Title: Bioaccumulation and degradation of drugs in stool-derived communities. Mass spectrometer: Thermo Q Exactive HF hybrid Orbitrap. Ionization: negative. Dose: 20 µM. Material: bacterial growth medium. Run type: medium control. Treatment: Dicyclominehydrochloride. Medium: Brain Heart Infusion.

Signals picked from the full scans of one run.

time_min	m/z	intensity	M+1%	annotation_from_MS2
0.34	231.932	5.5e6	-
0.34	190.928	4.3e6	3
0.34	146.938	2.7e6	2
0.34	257.035	2.0e6	9
0.35	112.985	8.5e6	-
0.35	217.017	1.7e6	-	C8H9O5S-
0.39	128.035	2.7e6	-
0.39	393.278	2.2e6	21
0.40	403.307	1.5e6	22
0.41	256.135	2.6e6	-
0.42	144.045	1.9e7	10	C9H6NO-
0.42	242.140	4.0e6	13
0.42	166.050	2.4e6	-
0.42	180.103	2.4e6	-
0.42	121.029	2.9e7	8
0.42	112.985	2.8e7	2
0.42	150.019	1.1e7	7	C7H4NO3-
0.42	228.124	3.9e6	13	C11H18NO4-
0.42	136.040	3.4e6	7	C7H6NO2-
0.42	68.995	2.6e6	-
0.42	150.055	1.7e6	6
0.43	189.076	2.0e7	8	C8H13O5-
0.43	187.007	1.5e7	7	C7H7O4S-
0.43	158.924	1.5e7	-
0.43	195.114	7.5e6	10	C10H15N2O2-
0.43	188.986	3.7e6	-
0.43	126.904	3.1e6	-
0.43	154.980	3.0e6	-
0.43	146.938	2.7e6	3
0.43	203.002	2.3e6	-
0.43	160.920	1.9e6	-
0.43	229.098	1.9e6	12
0.45	126.952	9.6e6	-	CH3O3S2-
0.45	61.987	2.6e6	-
0.46	160.841	1.7e6	-
0.47	82.953	6.0e6	-
0.47	193.090	4.6e6	9
0.47	61.987	2.8e6	-
0.47	242.140	2.4e6	10
0.47	84.950	2.3e6	-
0.47	228.124	6.3e6	11	C11H18NO4-
0.47	130.087	3.3e6	-
0.47	128.035	2.7e6	-
0.47	253.062	1.9e6	16
0.48	214.108	2.0e6	11	C10H16NO4-
0.49	101.024	2.1e6	-
0.49	299.161	1.7e6	14	C14H23N2O5-
0.50	200.093	4.2e7	9	C9H14NO4-
0.50	156.102	1.2e7	9	C8H14NO2-
0.51	234.077	3.9e6	13	C12H12NO4-
0.52	200.129	1.3e7	10
0.52	112.985	1.4e7	-
0.52	140.035	9.2e6	6
0.52	307.073	3.3e6	18
0.53	151.039	6.2e6	8
0.54	131.071	3.6e7	6	C6H11O3-
0.54	126.952	1.1e7	-	CH3O3S2-
0.54	186.077	1.1e7	9	C8H12NO4-
0.54	175.061	5.8e6	6	C7H11O5-
0.54	137.024	4.8e6	7
0.54	186.113	4.8e6	11	C9H16NO3-
0.54	142.087	3.9e6	7
0.54	107.049	3.7e6	8
0.54	428.186	3.2e6	22
0.54	234.113	3.1e6	15	C13H16NO3-
0.54	127.039	1.6e6	7
0.54	167.046	2.4e6	-
0.55	82.953	9.9e6	-
0.55	84.950	3.9e6	-
0.56	129.019	2.8e6	7
0.56	210.077	2.3e6	13	C10H12NO4-
0.56	153.066	1.7e6	-
0.56	145.050	7.2e6	6	C6H9O4-
0.58	117.055	3.7e7	6	C5H9O3-
0.58	115.003	2.8e6	-
0.58	165.055	5.3e6	11	3-phenyllactic acid, C9H10O3 [M-H]-
0.59	89.024	1.8e7	4
0.59	218.049	2.0e6	10	C8H12NO4S-
0.59	218.085	1.8e6	9	C9H16NO3S-
0.60	82.953	4.0e6	-
0.60	161.045	2.9e6	7
0.61	112.985	1.2e7	-
0.61	110.957	7.7e6	-
0.61	259.109	3.5e6	14
0.61	382.199	1.6e6	21
0.61	172.097	1.7e7	8	C8H14NO3-
0.61	103.039	1.3e7	4	C4H7O3-
0.61	129.055	7.0e6	-
0.61	130.087	2.7e6	-
0.63	110.957	7.6e6	-
0.64	61.987	1.1e7	-
0.66	110.975	2.8e6	-
0.66	187.861	1.7e6	-
0.67	146.965	3.4e6	-
0.68	241.899	1.5e7	-
0.68	214.880	8.2e6	3
0.68	110.975	2.9e6	-
0.68	158.045	2.5e6	-	C6H8NO4-
0.69	230.103	1.6e6	12	C10H16NO5-
0.70	129.055	4.9e6	-
0.70	146.965	3.3e6	-
0.70	61.987	1.9e7	-
0.70	144.066	4.3e6	12	4-acetamidobutanoate, C6H11NO3 [M-H]-
0.71	89.024	1.6e7	6
0.72	61.987	1.9e7	-
0.72	144.066	7.3e6	7	4-acetamidobutanoate, C6H11NO3 [M-H]-
0.73	89.024	3.1e7	3
0.73	158.082	1.5e7	7
0.73	112.985	1.5e7	3
0.73	129.055	9.4e6	-
0.73	130.050	4.7e6	5
0.73	206.082	4.3e6	12	N-acetylphenylalanine, C11H13NO3 [M-H]-
0.73	193.090	3.0e6	8
0.74	217.052	2.3e6	11
0.74	184.061	1.7e6	10	C8H10NO4-
0.75	112.985	1.7e7	2
0.75	129.055	1.2e7	6
0.75	161.081	3.0e6	8	C7H13O4-
0.75	202.108	2.9e6	10	C9H16NO4-
0.75	101.024	2.6e6	5	C4H5O3-
0.75	172.061	2.0e6	6	C7H10NO4-
0.75	165.040	5.5e6	6
0.75	247.063	2.8e6	8
0.77	131.034	1.5e7	6
0.77	227.013	3.6e6	9	C8H7N2O4S-
0.77	163.039	1.6e6	11
0.78	312.193	2.4e6	16
0.78	267.099	1.7e6	15	C12H15N2O5-
0.78	174.077	1.7e6	7	C7H12NO4-
0.79	192.066	9.6e6	11
0.79	230.013	5.8e6	8
0.80	112.022	2.3e6	-
0.80	183.082	1.1e8	10
0.80	367.172	6.8e6	23
0.80	178.050	3.6e6	11	C9H8NO3-
0.80	182.076	2.5e6	-
0.80	139.092	2.4e6	9
0.81	236.093	1.9e6	16	C12H14NO4-
0.82	82.953	2.9e6	-
0.82	111.019	8.1e7	4
0.82	147.066	2.8e7	7	C6H11O4-
0.82	144.066	1.0e7	8	C6H10NO3-
0.82	209.012	7.9e6	6	C6H9O6S-
0.82	169.991	5.4e6	8	C6H4NO3S-
0.82	126.001	4.3e6	5	C5H4NOS-
0.82	91.003	3.7e6	-
0.82	164.986	2.6e6	6	C4H5O5S-
0.82	188.092	2.2e6	9
0.83	291.099	1.9e7	15
0.83	190.054	1.3e7	7	N-acetyl-dl-methionine, C7H13NO3S [M-H]-
0.86	342.088	7.2e6	13	C12H16N5O5S-
0.88	226.120	9.3e6	11	C10H16N3O3-
0.88	287.089	3.4e6	13
0.89	89.023	5.3e6	-
0.89	240.135	3.6e6	14
0.89	281.124	3.4e6	13
0.90	241.119	6.0e7	12	C11H17N2O4-
0.91	483.246	5.0e6	25	C22H35N4O8-
0.91	115.039	2.3e6	-
0.91	89.023	1.1e8	1
0.91	244.082	2.3e6	-
0.92	147.066	2.5e7	-	C6H11O4-
0.92	191.073	2.6e6	-
0.92	198.077	1.6e6	-
0.93	144.029	4.8e6	8
0.93	100.039	2.3e6	-
0.93	331.151	1.7e6	16
0.94	189.057	3.5e7	7
0.94	206.997	3.2e7	6	C6H7O6S-
0.94	188.061	8.9e6	5
0.94	187.041	6.0e6	7
0.94	243.968	5.0e6	-
0.94	99.008	3.7e6	-
0.94	136.991	3.3e6	-	C3H5O4S-
0.94	325.150	1.9e6	-
0.95	89.023	4.0e8	4
0.95	218.103	3.3e7	9
0.95	82.953	2.1e6	-
0.95	117.018	3.8e8	4	C4H5O4-
0.95	147.066	3.5e7	7	C6H11O4-
0.95	112.985	1.6e7	-
0.95	130.087	7.2e6	-
0.96	336.130	4.6e6	15
0.96	437.214	2.1e6	-	C18H33N2O10-
0.97	90.027	9.4e6	-
0.97	116.034	3.1e6	-
0.97	89.009	4.6e6	-
0.98	118.022	3.0e7	2
0.99	73.029	2.2e7	3
0.99	130.087	8.1e6	8
0.99	257.028	3.0e6	12
0.99	117.018	7.1e8	5	C4H5O4-
0.99	99.008	1.4e7	6
0.99	291.120	2.6e6	18
0.99	176.038	2.2e6	-
0.99	288.965	2.2e6	13
1.00	173.093	4.4e6	10	C7H13N2O3-
1.02	118.022	2.6e7	-
1.02	130.087	8.3e6	-
1.04	89.024	7.7e7	-
